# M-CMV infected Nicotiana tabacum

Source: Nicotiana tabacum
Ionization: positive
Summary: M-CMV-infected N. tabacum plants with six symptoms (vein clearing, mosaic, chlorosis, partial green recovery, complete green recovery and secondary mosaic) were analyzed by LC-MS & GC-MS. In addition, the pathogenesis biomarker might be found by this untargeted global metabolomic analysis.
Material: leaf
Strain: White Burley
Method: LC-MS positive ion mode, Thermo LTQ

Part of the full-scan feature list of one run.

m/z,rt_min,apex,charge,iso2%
570.2,2.99,2.5e4,-,-
465.0,2.99,2.2e4,-,-
538.1,2.99,2.1e4,-,-
512.9,2.99,2.1e4,-,-
588.7,2.99,2.0e4,-,-
429.7,2.99,1.9e4,-,-
451.9,2.99,1.9e4,-,-
527.7,2.99,1.7e4,-,-
809.8,2.99,1.7e4,-,-
509.2,2.99,4.1e4,-,-
276.0,2.99,4.1e4,-,-
522.9,2.99,3.9e4,-,-
231.1,2.99,3.0e4,-,-
600.4,2.99,2.8e4,-,-
318.3,2.99,2.8e4,-,-
551.6,2.99,2.5e4,-,-
462.1,2.99,2.4e4,-,-
305.9,2.99,2.3e4,-,-
441.3,2.99,2.2e4,-,-
326.8,2.99,1.9e4,-,-
640.3,2.99,1.9e4,-,-
471.7,2.99,1.9e4,-,-
730.0,2.99,1.9e4,-,-
374.3,2.99,1.8e4,-,-
82.3,2.99,1.7e4,-,-
587.9,2.99,1.7e4,-,-
521.8,3.00,5.6e4,-,-
523.9,3.00,5.5e4,1,-
510.6,3.00,5.0e4,-,-
318.9,3.00,4.0e4,-,-
631.7,3.00,4.0e4,-,-
603.4,3.00,2.9e4,-,-
457.6,3.00,2.9e4,-,-
601.6,3.00,2.4e4,-,-
328.4,3.00,2.4e4,-,-
478.7,3.00,2.3e4,-,-
784.9,3.00,2.0e4,1,-
638.5,3.00,2.0e4,1,-
568.8,3.00,2.0e4,-,-
841.8,3.00,1.9e4,-,-
590.0,3.00,1.9e4,-,-
499.5,3.00,1.7e4,-,-
589.3,3.00,1.7e4,-,-
587.0,3.00,1.7e4,-,-
346.1,3.01,2.7e4,-,-
274.3,3.01,2.1e4,-,-
466.1,3.01,2.0e4,-,-
591.8,3.01,1.8e4,-,-
409.4,3.02,6.3e4,1,-
404.1,3.02,4.7e4,-,-
580.5,3.02,3.5e4,1,-
807.6,3.02,2.7e4,1,-
558.1,3.02,2.3e4,-,-
388.3,3.02,2.2e4,-,-
440.5,3.02,2.1e4,-,-
130.1,3.02,2.0e4,-,-
566.7,3.02,1.6e4,-,-
403.3,3.02,1.5e4,-,-
500.4,3.02,5.2e4,-,-
464.3,3.02,3.0e4,-,-
605.2,3.02,2.4e4,-,-
604.2,3.02,1.8e4,-,-
212.3,3.03,4.1e4,-,-
392.2,3.03,2.7e4,-,-
393.2,3.03,2.1e4,-,-
467.5,3.03,2.0e4,-,-
325.3,3.03,1.8e4,-,-
442.1,3.03,1.7e4,-,-
510.0,3.03,1.6e4,-,-
219.1,3.04,7.7e4,-,-
414.1,3.04,6.0e4,-,-
519.2,3.04,4.7e4,-,-
142.1,3.04,4.5e4,-,-
428.8,3.04,2.7e4,-,-
502.4,3.04,2.4e4,-,-
329.3,3.04,2.3e4,-,-
554.0,3.04,1.8e4,-,-
416.3,3.04,1.7e4,-,-
499.7,3.04,1.7e4,-,-
605.9,3.04,3.5e4,-,-
447.5,3.04,2.5e4,-,-
313.4,3.04,2.4e4,-,-
390.3,3.04,2.0e4,-,-
190.1,3.05,4.7e4,-,-
564.6,3.05,4.0e4,-,-
209.2,3.05,3.3e4,-,-
389.2,3.05,3.0e4,-,-
574.1,3.05,2.8e4,-,-
568.8,3.05,2.3e4,-,-
511.6,3.05,2.3e4,-,-
295.4,3.06,3.9e4,-,-
286.4,3.06,3.4e4,-,-
505.4,3.06,3.1e4,-,-
520.6,3.06,2.6e4,-,-
577.2,3.06,2.2e4,-,-
330.2,3.06,2.0e4,-,-
526.3,3.06,1.9e4,-,-
289.3,3.06,1.7e4,-,-
485.7,3.06,1.7e4,-,-
463.7,3.06,1.6e4,-,-
300.0,3.06,1.6e4,-,-
533.9,3.07,3.6e4,-,-
92.1,3.07,3.3e4,-,-
516.2,3.07,3.2e4,-,-
138.1,3.07,2.7e4,-,-
573.4,3.07,2.2e4,-,-
429.5,3.07,1.9e4,-,-
157.1,3.07,1.9e4,-,-
370.1,3.08,5.8e4,-,-
258.1,3.08,4.5e4,1,-
567.9,3.08,3.6e4,-,-
443.4,3.08,2.9e4,-,-
404.0,3.08,1.7e4,-,-
533.5,3.08,4.1e4,-,-
563.4,3.08,3.2e4,-,-
167.0,3.08,3.0e4,-,-
145.1,3.08,2.7e4,-,-
809.7,3.08,2.0e4,1,-
309.3,3.08,1.7e4,-,-
294.3,3.08,1.7e4,-,-
825.7,3.08,1.6e4,-,-
518.5,3.09,5.6e4,1,-
85.1,3.09,2.9e4,-,-
383.7,3.09,2.8e4,-,-
549.8,3.09,2.1e4,-,-
523.5,3.09,1.7e4,-,-
550.7,3.09,1.7e4,-,-
262.2,3.09,1.6e4,-,-
444.5,3.09,1.6e4,-,-
307.3,3.09,1.5e4,-,-
496.3,3.10,6.2e4,-,-
497.5,3.10,3.3e4,-,-
498.5,3.10,2.8e4,-,-
504.9,3.10,1.8e4,-,-
841.7,3.10,1.7e4,1,-
592.3,3.10,1.6e4,-,-
495.7,3.11,4.0e4,-,-
503.9,3.11,2.7e4,-,-
218.2,3.11,5.9e4,-,-
572.5,3.11,4.4e4,-,-
525.4,3.11,2.1e4,-,-
462.6,3.11,1.9e4,-,-
521.8,3.11,1.7e4,-,-
235.1,3.12,3.9e4,-,-
266.2,3.12,3.1e4,-,-
522.6,3.12,2.8e4,-,-
556.4,3.12,2.8e4,-,-
516.6,3.12,2.7e4,-,-
736.4,3.12,2.4e4,-,-
115.1,3.12,2.1e4,-,-
219.3,3.12,2.0e4,-,-
445.6,3.12,2.0e4,-,-
768.3,3.12,1.7e4,-,-
566.2,3.12,1.7e4,-,-
477.1,3.13,4.8e4,1,28
505.5,3.13,2.9e4,-,-
532.7,3.13,2.5e4,-,-
404.4,3.13,2.0e4,-,-
498.1,3.13,1.9e4,-,-
588.7,3.13,1.8e4,-,-
495.2,3.14,6.9e4,-,-
423.2,3.14,5.5e4,1,-
346.3,3.14,3.9e4,-,-
347.4,3.14,2.8e4,-,-
252.2,3.14,2.3e4,-,-
418.2,3.14,2.2e4,-,-
486.2,3.14,1.7e4,-,-
233.1,3.14,1.6e4,-,-
486.9,3.14,7.9e4,-,-
487.6,3.14,5.4e4,-,-
575.8,3.14,2.4e4,-,-
515.6,3.14,1.9e4,-,-
568.2,3.15,7.4e4,-,-
511.2,3.15,3.6e4,-,-
282.3,3.15,2.9e4,-,-
463.1,3.15,2.3e4,1,-
493.8,3.15,2.2e4,-,-
442.4,3.15,2.1e4,-,-
158.1,3.15,1.8e4,-,-
420.4,3.15,1.7e4,-,-
314.3,3.15,1.6e4,-,-
356.0,3.16,5.3e4,1,-
267.8,3.16,4.6e4,-,-
534.5,3.16,4.5e4,-,-
559.3,3.16,4.4e4,1,-
584.7,3.16,3.0e4,-,-
535.6,3.16,3.0e4,-,-
340.4,3.16,2.8e4,-,-
578.8,3.16,2.3e4,-,-
345.4,3.16,2.2e4,-,-
552.7,3.16,2.0e4,-,-
553.7,3.16,1.8e4,-,-
459.5,3.16,1.7e4,-,-
551.7,3.16,1.6e4,-,-
361.4,3.16,1.6e4,-,-
437.4,3.17,6.4e4,1,-
492.9,3.17,2.7e4,-,-
567.3,3.17,1.8e4,-,-
480.7,3.17,1.6e4,-,-
542.4,3.17,1.6e4,1,-
176.1,3.17,3.2e4,-,-
439.5,3.17,2.9e4,-,-
561.2,3.17,2.2e4,1,-
662.5,3.17,1.9e4,1,-
748.6,3.17,1.6e4,-,-
547.7,3.17,1.5e4,-,-
371.4,3.18,2.1e4,-,-
488.7,3.18,1.9e4,-,-
523.8,3.18,1.8e4,-,-
462.3,3.18,1.8e4,-,-
445.3,3.18,1.8e4,-,-
529.9,3.18,1.7e4,-,-
588.3,3.18,1.6e4,-,-
366.2,3.18,1.6e4,-,-
452.7,3.19,6.0e4,-,-
400.2,3.19,2.2e4,-,-
470.2,3.19,1.9e4,-,-
483.5,3.19,1.8e4,-,-
469.2,3.19,1.8e4,-,-
431.4,3.19,1.6e4,-,-
295.6,3.19,4.0e4,-,-
451.9,3.19,3.7e4,-,-
453.3,3.19,2.9e4,-,-
194.1,3.19,2.7e4,-,-
555.2,3.19,2.3e4,-,-
323.4,3.19,2.2e4,-,-
324.2,3.19,2.0e4,-,-
463.7,3.20,1.7e4,-,-
521.1,3.20,1.5e4,-,-
688.3,3.21,6.0e4,1,-
583.9,3.21,4.5e4,-,-
510.8,3.21,3.7e4,-,-
499.3,3.21,2.6e4,-,-
435.4,3.21,2.1e4,-,-
260.2,3.21,2.1e4,-,-
407.4,3.21,1.7e4,-,-
502.1,3.21,1.7e4,-,-
855.7,3.21,8.4e4,1,28
290.1,3.21,2.1e4,-,-
710.5,3.21,2.1e4,-,-
887.7,3.22,4.4e4,1,23
171.1,3.22,4.1e4,-,-
262.2,3.22,3.1e4,-,-
726.4,3.22,3.1e4,-,-
156.1,3.23,2.7e4,-,-
298.2,3.23,2.5e4,-,-
313.3,3.23,2.0e4,-,-
472.3,3.23,1.8e4,-,-
540.0,3.24,5.2e4,-,-
517.2,3.24,2.8e4,-,-
484.6,3.24,2.7e4,-,-
299.3,3.24,2.6e4,-,-
344.3,3.24,2.1e4,-,-
210.1,3.24,8.4e4,-,-
685.8,3.24,6.6e4,-,-
700.2,3.24,3.2e4,-,-
435.2,3.24,2.3e4,-,-
512.2,3.24,1.8e4,-,-
380.3,3.24,1.7e4,-,-
359.3,3.24,1.6e4,-,-
491.5,3.25,6.1e4,1,-
214.1,3.25,2.9e4,-,-
434.2,3.25,2.6e4,-,-
479.2,3.25,2.4e4,-,-
232.1,3.25,2.2e4,-,-
476.2,3.25,1.8e4,-,-
271.2,3.26,7.8e4,-,-
190.1,3.26,3.6e4,-,-
295.9,3.26,3.1e4,-,-
498.3,3.26,2.4e4,-,-
500.9,3.26,2.1e4,-,-
575.4,3.26,1.8e4,-,-
674.3,3.26,1.7e4,-,-
684.0,3.26,1.7e4,1,-
533.3,3.26,1.7e4,-,-
314.3,3.26,7.4e4,-,-
189.1,3.26,5.0e4,-,-
496.7,3.26,4.2e4,-,-
347.3,3.26,3.6e4,-,-
348.3,3.26,3.0e4,-,-
315.3,3.26,2.7e4,-,-
577.7,3.26,2.3e4,-,-
86.2,3.26,2.2e4,-,-
475.3,3.26,2.2e4,-,-
501.6,3.26,2.1e4,-,-
231.3,3.26,1.9e4,-,-
423.2,3.26,1.8e4,-,-
172.1,3.27,8.5e4,-,-
507.7,3.27,8.1e4,-,-
493.4,3.27,2.5e4,-,-
520.4,3.28,7.9e4,1,-
508.5,3.28,6.5e4,1,-
500.1,3.28,4.6e4,-,-
488.2,3.28,4.3e4,-,-
540.4,3.28,3.6e4,1,-
226.2,3.28,3.5e4,-,-
518.2,3.28,2.2e4,-,-
504.8,3.28,1.9e4,-,-
342.3,3.28,1.6e4,-,-
685.6,3.28,7.8e4,1,-
240.0,3.28,5.5e4,-,-
233.5,3.28,3.2e4,-,-
480.2,3.28,2.6e4,-,-
999.7,3.28,2.5e4,-,-
273.2,3.28,2.3e4,-,-
257.1,3.28,2.2e4,-,-
576.7,3.28,1.8e4,-,-
471.5,3.28,1.7e4,-,-
497.7,3.28,1.7e4,-,-
519.8,3.28,1.7e4,-,-
409.3,3.28,1.5e4,-,-
296.4,3.29,8.3e4,-,-
268.1,3.29,8.0e4,-,-
295.4,3.29,5.6e4,-,-
404.2,3.29,3.4e4,1,-
297.3,3.29,3.3e4,-,-
510.3,3.29,2.8e4,-,-
341.2,3.29,2.0e4,-,-
649.6,3.29,1.8e4,-,-
534.1,3.29,1.7e4,-,-
159.1,3.30,7.2e4,-,-
219.0,3.30,7.0e4,-,-
524.8,3.30,4.6e4,-,-
458.3,3.30,3.6e4,-,-
644.1,3.30,2.6e4,-,-
517.0,3.30,2.5e4,-,-
483.3,3.30,2.4e4,-,-
480.7,3.30,2.2e4,-,-
459.3,3.30,2.2e4,-,-
527.5,3.30,2.1e4,-,-
490.7,3.30,2.1e4,-,-
513.5,3.30,1.9e4,-,-
250.1,3.30,1.8e4,-,-
575.8,3.30,1.7e4,-,-
406.1,3.30,1.7e4,-,-
446.4,3.30,1.5e4,-,-
499.3,3.30,4.1e4,-,-
481.3,3.30,3.8e4,-,-
586.4,3.30,2.9e4,-,-
510.6,3.30,2.6e4,-,-
587.4,3.30,1.8e4,-,-
516.5,3.31,4.5e4,-,-
515.5,3.31,3.2e4,-,-
525.5,3.31,2.7e4,-,-
374.2,3.32,7.8e4,1,-
225.1,3.32,6.4e4,-,-
502.9,3.32,5.2e4,-,-
503.7,3.32,4.1e4,-,-
242.1,3.32,3.3e4,-,-
247.2,3.32,2.8e4,-,-
523.6,3.32,2.2e4,-,-
222.2,3.32,1.8e4,-,-
380.3,3.32,1.8e4,-,-
463.7,3.32,1.7e4,-,-
477.7,3.32,1.6e4,-,-
574.4,3.32,1.6e4,-,-
338.0,3.33,7.3e4,1,-
343.3,3.33,4.1e4,-,-
515.1,3.33,4.0e4,-,-
133.0,3.33,2.4e4,-,-
791.7,3.33,1.8e4,1,-
485.2,3.33,1.6e4,-,-
676.5,3.33,1.6e4,-,-
288.3,3.33,4.4e4,-,-
147.1,3.33,2.4e4,-,-
337.3,3.33,2.0e4,-,-
457.8,3.33,1.6e4,-,-
307.3,3.34,5.2e4,-,-
688.2,3.35,5.6e4,1,-
364.3,3.35,4.2e4,-,-
162.1,3.35,2.2e4,-,-
726.5,3.35,2.1e4,1,-
450.4,3.35,1.8e4,-,-
223.2,3.35,1.6e4,-,-
295.2,3.36,2.9e4,-,-
316.3,3.36,2.0e4,-,-
315.3,3.36,1.7e4,-,-
684.3,3.36,1.6e4,-,-
294.3,3.37,2.5e4,-,-
445.3,3.37,2.0e4,-,-
470.3,3.37,1.9e4,-,-
648.6,3.37,1.8e4,-,-
469.6,3.37,1.6e4,-,-
525.8,3.37,1.5e4,-,-
564.5,3.38,4.4e4,1,-
268.2,3.38,3.7e4,-,-
129.1,3.38,2.0e4,-,-
471.4,3.38,1.8e4,-,-
428.4,3.39,2.8e4,-,-
520.8,3.39,1.9e4,-,-
273.3,3.39,1.9e4,-,-
855.7,3.39,1.8e4,1,-
501.9,3.39,1.6e4,-,-
116.0,3.39,5.7e4,-,-
853.7,3.39,5.0e4,1,-
229.1,3.39,3.2e4,-,-
343.3,3.39,3.2e4,-,-
119.0,3.39,2.4e4,-,-
415.5,3.39,2.3e4,1,-
463.4,3.39,2.2e4,-,-
